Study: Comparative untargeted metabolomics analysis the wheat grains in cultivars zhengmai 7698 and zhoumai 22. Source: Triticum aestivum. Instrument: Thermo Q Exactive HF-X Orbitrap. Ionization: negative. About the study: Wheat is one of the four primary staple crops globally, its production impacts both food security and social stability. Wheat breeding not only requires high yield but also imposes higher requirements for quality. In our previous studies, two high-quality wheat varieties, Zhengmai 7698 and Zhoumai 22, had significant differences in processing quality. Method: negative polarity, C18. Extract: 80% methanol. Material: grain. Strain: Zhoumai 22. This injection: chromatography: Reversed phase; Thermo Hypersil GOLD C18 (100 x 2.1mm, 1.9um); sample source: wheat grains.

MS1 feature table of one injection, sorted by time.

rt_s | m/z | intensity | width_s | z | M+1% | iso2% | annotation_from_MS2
669 | 806.4964 | 1.8e7 | 13 | - | - | - |
671 | 327.2905 | 3.4e7 | 5 | 1 | 21 | 3 |
673 | 112.9845 | 5.3e7 | 11 | - | - | - |
674 | 823.5588 | 1.8e7 | 9 | 1 | 51 | 15 |
674 | 373.3113 | 1.7e7 | 5 | 1 | 28 | 4 |
675 | 351.2518 | 3.0e7 | 5 | 1 | 21 | 3 |
676 | 283.2643 | 5.5e7 | 5 | 1 | 19 | 2 |
681 | 115.9196 | 4.1e7 | 43 | - | - | - |
682 | 116.9274 | 2.5e7 | 65 | - | - | - |
682 | 609.5580 | 1.3e7 | 11 | 1 | 44 | 9 |
684 | 158.9777 | 1.6e7 | 29 | 1 | 2 | - |
684 | 582.8811 | 1.1e7 | 11 | 1 | 11 | 5 |
686 | 446.9060 | 1.8e7 | 15 | 1 | 8 | 3 |
686 | 514.8933 | 1.5e7 | 12 | 1 | 9 | 4 |
686 | 132.9224 | 1.1e7 | 62 | - | - | - |
689 | 378.9185 | 3.3e7 | 18 | 1 | 8 | 3 |
689 | 576.8642 | 1.7e7 | 18 | - | - | - |
693 | 508.8764 | 2.6e7 | 24 | 1 | 10 | - |
694 | 802.5614 | 1.3e7 | 22 | 1 | 48 | 14 |
694 | 706.8224 | 1.1e7 | 18 | 1 | 16 | - |
695 | 638.8348 | 2.0e7 | 21 | - | - | - |
697 | 160.9760 | 5.5e7 | 14 | - | - | - |
699 | 714.5533 | 1.4e7 | 8 | 1 | 43 | 13 | C40H77NO9 [M-H]-
700 | 112.9845 | 1.6e7 | 5 | - | - | - |
701 | 502.8598 | 3.8e7 | 19 | 1 | 10 | - |
701 | 570.8471 | 3.4e7 | 20 | 1 | 11 | 5 |
701 | 632.8176 | 1.7e7 | 16 | - | - | - |
702 | 700.8051 | 1.4e7 | 17 | 1 | 16 | 10 |
702 | 746.5070 | 1.1e7 | 28 | - | - | - |
704 | 564.8301 | 1.2e7 | 15 | - | - | - |
705 | 745.5035 | 2.8e7 | 27 | - | - | - | PG 34:2, C40H75O10P [M-H]-
705 | 857.5193 | 1.1e7 | 12 | 1 | 48 | 16 |
709 | 110.9746 | 7.8e7 | 5 | - | - | - |
712 | 110.9746 | 1.3e8 | 4 | 1 | 1 | 5 |
712 | 240.9336 | 2.1e7 | 5 | 1 | 3 | - |
712 | 164.9265 | 4.8e7 | 6 | 1 | 2 | 34 |
712 | 160.8413 | 3.7e7 | 4 | - | - | - |
712 | 162.8383 | 3.5e7 | 4 | 1 | 2 | 32 |
712 | 294.8853 | 2.3e7 | 8 | 1 | 5 | 32 |
712 | 170.8701 | 1.1e7 | 6 | - | - | - |
712 | 126.8799 | 1.1e7 | 6 | - | - | - |
